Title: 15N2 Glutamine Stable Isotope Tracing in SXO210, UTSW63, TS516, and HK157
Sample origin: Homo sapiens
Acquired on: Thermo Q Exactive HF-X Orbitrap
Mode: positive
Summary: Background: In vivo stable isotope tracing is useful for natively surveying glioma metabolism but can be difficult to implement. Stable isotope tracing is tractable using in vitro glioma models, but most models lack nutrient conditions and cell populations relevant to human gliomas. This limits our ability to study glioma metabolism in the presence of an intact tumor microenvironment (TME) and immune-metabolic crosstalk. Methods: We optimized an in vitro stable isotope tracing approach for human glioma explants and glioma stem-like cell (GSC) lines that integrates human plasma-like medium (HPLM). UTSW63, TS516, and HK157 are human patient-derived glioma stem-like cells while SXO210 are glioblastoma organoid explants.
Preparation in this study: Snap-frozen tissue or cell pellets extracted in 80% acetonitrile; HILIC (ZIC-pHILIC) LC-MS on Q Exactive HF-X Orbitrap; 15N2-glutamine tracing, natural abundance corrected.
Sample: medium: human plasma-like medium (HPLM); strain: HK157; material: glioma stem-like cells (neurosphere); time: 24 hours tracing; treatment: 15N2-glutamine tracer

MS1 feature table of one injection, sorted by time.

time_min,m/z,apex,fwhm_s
1.57,217.104,3.3e5,9
1.57,304.248,2.8e5,20
1.57,250.051,2.5e5,18
1.57,253.044,2.4e5,19
1.57,213.098,2.3e5,30
1.57,343.295,2.0e5,18
1.57,312.362,1.9e5,7
1.57,113.107,1.4e5,16
1.57,115.088,1.0e5,7
1.57,371.327,1.0e5,25
1.57,480.308,9.8e4,22
1.57,272.221,7.9e4,16
1.57,87.026,6.9e4,8
1.57,337.201,6.2e4,15
1.57,139.988,5.4e4,17
1.59,304.289,1.4e5,16
1.59,233.078,8.9e4,6
1.59,158.117,5.0e4,17
1.61,204.105,1.8e5,8
1.61,332.363,1.0e5,18
1.61,283.282,9.1e4,18
1.61,94.929,9.0e4,9
1.61,332.305,7.4e4,25
1.61,87.055,5.9e4,17
1.63,269.018,3.3e5,21
1.63,332.443,3.0e5,29
1.63,307.111,1.6e5,8
1.63,438.297,1.3e5,30
1.63,189.069,1.0e5,10
1.63,108.081,8.2e4,21
1.63,113.115,6.9e4,16
1.63,703.547,6.2e4,14
1.63,188.128,5.4e4,22
1.65,240.232,1.5e5,26
1.65,332.350,1.3e5,23
1.65,370.295,4.7e4,9
1.67,234.077,1.7e5,16
1.67,304.398,1.6e5,29
1.67,352.132,1.3e5,8
1.67,774.634,7.1e4,9
1.67,798.635,4.5e4,10
1.67,106.065,4.0e4,24
1.69,335.341,8.5e4,38
1.69,719.577,8.1e4,5
1.69,125.107,7.5e4,17
1.69,72.081,6.7e4,7
1.69,173.132,4.6e4,15
1.69,285.094,4.4e4,17
1.69,576.505,4.3e4,9
1.69,719.540,3.9e4,11
1.71,161.071,1.3e5,8
1.71,210.185,3.2e4,7
1.73,105.070,6.1e4,21
1.73,333.223,5.8e4,16
1.73,230.138,5.6e4,6
1.73,792.496,5.6e4,16
1.73,128.107,4.8e4,14
1.73,155.081,2.9e4,11
1.75,74.097,1.1e5,19
1.75,188.092,8.8e4,22
1.75,155.946,8.1e4,10
1.75,781.592,4.8e4,6
1.76,372.976,9.5e4,8
1.76,172.152,6.3e4,14
1.76,342.373,6.2e4,13
1.76,490.920,3.5e4,5
1.78,147.055,2.4e5,8
1.78,135.016,2.4e5,8
1.78,723.924,2.4e5,6
1.78,487.962,1.6e5,7
1.78,719.929,1.3e5,6
1.78,604.944,1.2e5,5
1.78,489.959,1.0e5,6
1.78,251.999,1.0e5,6
1.78,137.014,9.2e4,6
1.78,606.942,7.5e4,5
1.78,838.910,7.3e4,6
1.78,389.911,6.8e4,8
1.78,742.856,6.6e4,6
1.78,301.139,6.1e4,9
1.78,96.044,5.7e4,29
1.78,369.122,5.6e4,13
1.78,231.077,3.7e4,8
1.80,132.102,3.2e5,9
1.80,168.123,2.9e5,6
1.80,173.078,2.8e5,6
1.80,721.927,2.7e5,7
1.80,102.055,2.7e5,6
1.80,180.174,1.8e5,9
1.80,304.200,1.6e5,22
1.80,485.965,1.3e5,6
1.80,163.148,1.1e5,9
1.80,726.883,1.0e5,7
1.80,332.295,9.7e4,16
1.80,103.086,8.3e4,9
1.80,728.879,8.0e4,7
1.80,124.112,7.5e4,8
1.80,373.937,6.8e4,7
1.80,955.893,5.8e4,5
1.80,98.096,5.7e4,10
1.80,528.667,5.0e4,13
1.80,287.140,4.2e4,11
1.80,344.299,4.1e4,15
1.82,304.310,2.0e5,30
1.82,214.036,9.6e4,8
1.82,282.146,8.5e4,10
1.82,332.311,7.2e4,13
1.82,181.158,6.6e4,13
1.82,138.128,6.6e4,6
1.82,375.934,6.5e4,7
1.82,107.085,5.8e4,16
1.82,224.074,5.7e4,5
1.82,770.605,4.8e4,17
1.82,213.159,4.8e4,23
1.82,285.334,4.6e4,15
1.82,763.532,3.8e4,6
1.82,146.081,3.3e4,11
1.84,266.172,2.1e5,9
1.84,86.060,1.9e5,8
1.84,357.279,8.8e4,10
1.84,93.021,8.2e4,8
1.84,341.305,7.2e4,30
1.84,302.305,6.9e4,14
1.84,304.269,6.2e4,21
1.84,136.112,5.5e4,15
1.84,144.982,5.2e4,15
1.84,142.122,4.5e4,8
1.84,431.085,4.4e4,28
1.84,331.319,3.8e4,7
1.84,209.173,3.7e4,5
1.84,332.378,3.4e4,14
1.86,212.237,3.1e5,30
1.86,306.263,1.9e5,15
1.86,118.061,1.9e5,40
1.86,307.110,1.7e5,8
1.86,312.326,9.8e4,13
1.86,302.284,8.7e4,11
1.86,131.118,8.1e4,8
1.86,208.118,8.1e4,49
1.86,92.057,4.4e4,19
1.86,663.452,4.4e4,17
1.86,227.175,4.3e4,10
1.86,242.284,4.1e4,9
1.88,153.063,3.3e5,5
1.88,123.054,2.9e5,5
1.88,332.346,2.0e5,39
1.88,230.175,1.9e5,5
1.88,284.331,1.5e5,28
1.88,348.325,1.3e5,19
1.88,244.227,1.2e5,7
1.88,111.055,1.1e5,30
1.88,202.107,1.0e5,8
1.88,357.087,9.5e4,5
1.88,76.074,8.7e4,37
1.88,184.170,8.5e4,5
1.88,172.116,6.8e4,6
1.88,130.050,6.7e4,32
1.88,198.160,6.2e4,16
1.88,178.086,6.0e4,6
1.88,227.211,5.9e4,14
1.88,332.356,4.4e4,7
1.88,116.107,3.3e4,16
1.90,287.123,2.1e5,5
1.90,275.196,1.5e5,5
1.90,314.341,1.2e5,15
1.90,270.315,8.5e4,84
1.90,368.063,5.0e4,14
1.90,109.076,4.6e4,7
1.90,118.068,3.0e4,23
1.90,111.080,2.8e4,21
1.92,127.061,1.8e5,3
1.92,332.441,1.5e5,13
1.92,113.071,1.4e5,7
1.92,125.071,1.3e5,6
1.92,526.313,9.3e4,9
1.92,198.149,8.1e4,6
1.92,223.063,6.7e4,17
1.92,300.861,3.3e4,12
1.94,123.058,2.0e5,5
1.94,123.080,1.9e5,6
1.94,123.030,1.9e5,5
1.94,224.839,1.1e5,16
1.94,279.090,1.0e5,9
1.94,798.539,9.4e4,16
1.94,843.593,9.3e4,9
1.94,123.052,9.0e4,6
1.94,176.128,8.7e4,6
1.94,332.315,8.1e4,6
1.94,156.077,6.4e4,5
1.94,836.542,6.1e4,10
1.94,755.538,4.8e4,11
1.94,424.282,4.0e4,13
1.94,789.545,3.9e4,13
1.94,167.079,3.1e4,9
1.96,838.559,8.7e4,8
1.96,97.040,8.5e4,21
1.96,224.836,5.9e4,30
1.96,247.166,5.7e4,3
1.96,355.069,4.6e4,22
1.96,76.039,4.2e4,52
1.96,128.070,4.0e4,48
1.96,144.065,2.5e4,10
1.97,160.901,8.5e4,36
1.97,523.245,6.8e4,9
1.97,657.580,5.3e4,8
1.97,725.556,4.1e4,15
1.97,262.111,3.8e4,8
1.97,222.084,3.1e4,16
1.99,170.128,3.3e5,85
1.99,101.071,1.5e5,23
1.99,770.508,7.0e4,14
1.99,250.093,5.8e4,27
1.99,799.544,5.7e4,12
1.99,123.081,5.2e4,19
1.99,254.222,5.2e4,12
1.99,655.565,4.5e4,12
1.99,824.554,4.0e4,7
1.99,248.035,3.8e4,30
1.99,250.178,3.5e4,7
1.99,448.117,2.7e4,43
1.99,232.953,2.7e4,10
1.99,202.216,2.6e4,15
2.01,796.524,4.0e4,9
2.01,741.529,3.3e4,16
2.05,839.562,3.8e4,17
2.05,206.067,3.2e4,7
2.05,250.024,3.1e4,14
2.05,159.113,2.3e4,16
2.05,178.035,2.1e4,9
2.09,74.061,5.7e4,8
2.09,165.991,3.8e4,18
2.09,235.118,3.0e4,16
2.09,322.077,2.8e4,5
2.11,144.927,9.4e4,17
2.11,128.953,6.3e4,23
2.11,332.442,6.2e4,7
2.11,332.218,5.7e4,11
2.11,75.043,4.6e4,51
2.11,169.002,3.3e4,15
2.11,88.021,3.3e4,28
2.11,172.975,2.2e4,14
2.11,716.522,2.1e4,20
2.13,226.191,1.3e5,175
2.13,128.107,4.0e4,12
2.13,227.183,3.1e4,20
2.15,171.112,3.3e5,8
2.15,213.196,3.8e4,67
2.15,200.968,3.6e4,36
2.15,239.148,3.6e4,60
2.15,285.094,3.5e4,28
2.15,102.055,3.1e4,47
2.15,465.142,2.1e4,8
2.17,194.997,7.9e4,80
2.17,209.153,4.6e4,24
2.17,115.050,2.7e4,11
2.17,526.430,2.2e4,11
2.19,167.092,2.5e5,43
2.19,268.104,3.0e4,27
2.19,100.039,2.7e4,12
2.19,106.065,2.2e4,6
2.19,237.196,2.1e4,8
2.23,107.085,3.3e4,23
2.23,277.191,2.5e4,7
2.23,726.540,2.3e4,13
2.23,158.173,2.1e4,22
2.25,119.062,2.3e4,9
2.29,209.013,1.2e5,117
2.29,139.988,7.1e4,41
2.29,230.957,6.6e4,111
2.29,284.294,3.9e4,50
2.29,332.347,3.4e4,23
2.29,383.217,2.9e4,15
2.29,813.683,2.6e4,33
2.29,250.987,2.5e4,23
2.29,419.315,2.4e4,12
2.29,141.983,2.4e4,33
2.29,211.169,2.4e4,14
2.29,144.065,2.2e4,28
2.31,216.979,3.9e4,18
2.31,192.138,3.6e4,33
2.31,112.076,3.2e4,23
2.31,218.154,3.0e4,8
2.31,92.057,2.8e4,30
2.31,258.242,2.3e4,7
2.32,320.294,5.4e4,30
2.32,415.210,3.6e4,41
2.32,126.970,3.2e4,27
2.32,313.175,2.8e4,9
2.32,604.536,2.5e4,13
2.32,630.552,2.5e4,103
2.32,158.081,2.3e4,6
2.32,147.076,2.3e4,14
2.34,207.017,2.9e5,153
2.34,393.185,6.3e4,33
2.34,393.315,3.4e4,46
2.34,314.146,2.6e4,35
2.34,153.091,2.3e4,9
2.36,135.101,4.2e4,36
2.36,250.177,3.2e4,14
2.36,167.154,2.5e4,22
2.38,395.179,1.1e5,69
2.38,214.983,8.1e4,132
2.38,176.875,2.9e4,14
2.38,118.068,2.7e4,21
2.40,393.188,6.4e4,56
2.40,382.044,4.7e4,13
2.40,393.031,3.9e4,61
2.40,98.096,3.2e4,99
2.40,211.137,2.4e4,36
2.40,725.530,2.2e4,18
2.42,81.045,1.0e5,321
2.42,393.319,3.9e4,70
2.42,272.258,2.9e4,83
2.42,212.101,2.7e4,37
2.42,365.206,2.6e4,26
2.42,184.144,2.5e4,8
2.42,76.075,2.1e4,16
2.44,160.042,2.9e4,30
2.44,230.989,2.9e4,34
2.44,98.060,2.8e4,40
2.44,770.568,2.7e4,12
2.46,132.077,3.2e4,15
2.46,72.044,3.1e4,12
2.46,237.115,2.8e4,68
2.46,246.242,2.4e4,30
2.46,725.555,2.3e4,32
2.46,767.540,2.3e4,26
2.48,170.081,3.2e5,5
2.48,118.065,5.1e4,27
2.48,98.292,2.6e4,75
2.48,405.199,2.3e4,14
2.50,193.002,1.8e5,132
2.54,349.183,5.6e4,65
2.54,216.942,2.9e4,47
2.54,227.211,2.6e4,53
2.56,206.067,2.7e4,36
2.56,258.279,2.1e4,22
2.58,148.097,9.6e4,33
2.58,154.946,5.6e4,14
2.58,235.912,5.0e4,9
2.58,393.192,3.2e4,22
2.58,334.010,3.0e4,6
2.58,226.904,2.1e4,9
2.60,168.922,6.3e4,13
2.60,244.263,5.7e4,74
2.60,140.986,5.0e4,37
2.60,233.914,3.9e4,11
2.60,231.056,3.8e4,20
2.60,170.920,3.7e4,13
2.60,176.888,2.4e4,8
2.60,100.039,2.4e4,27
2.60,94.065,2.4e4,14
2.62,141.913,2.2e4,28
2.64,152.948,1.3e5,15
2.64,224.838,5.8e4,13
2.64,190.126,3.4e4,19
2.64,252.048,3.4e4,16
2.64,526.313,2.7e4,16
2.64,156.077,2.6e4,15
2.64,393.153,2.5e4,12
2.66,170.128,2.8e5,12
2.66,268.103,2.6e4,12
2.66,114.055,2.6e4,14
2.66,306.974,2.6e4,22
2.66,156.138,2.5e4,18
2.66,247.947,2.3e4,15
2.69,171.112,3.4e5,32
2.69,304.290,4.1e4,9
2.69,332.319,3.9e4,9
2.69,184.144,2.9e4,26
2.69,123.092,2.4e4,15
2.69,296.100,2.3e4,48
2.71,332.221,2.4e4,9
2.75,150.055,4.2e4,14
2.75,97.065,2.8e4,25
2.75,153.091,2.1e4,8
2.79,178.035,3.1e4,18
2.79,393.193,3.0e4,11
2.79,237.196,2.4e4,22
2.79,235.119,2.2e4,19
2.79,106.065,2.2e4,8
2.81,355.063,2.9e5,61
2.81,152.070,2.8e5,26
2.81,232.953,3.1e4,8
2.81,230.998,3.0e4,36
2.81,431.128,2.9e4,18
2.81,232.061,2.3e4,7
2.81,778.573,2.1e4,25
2.83,242.078,6.5e4,115
2.83,769.557,2.9e4,19
2.83,424.281,2.3e4,20
2.83,194.084,2.3e4,40
2.85,225.962,3.0e4,15
2.85,277.191,2.8e4,37
2.85,320.873,2.2e4,30
2.87,134.081,1.1e5,22
2.87,134.060,7.9e4,28
2.87,168.065,6.0e4,18
2.87,268.103,3.2e4,6
2.87,702.541,3.0e4,18
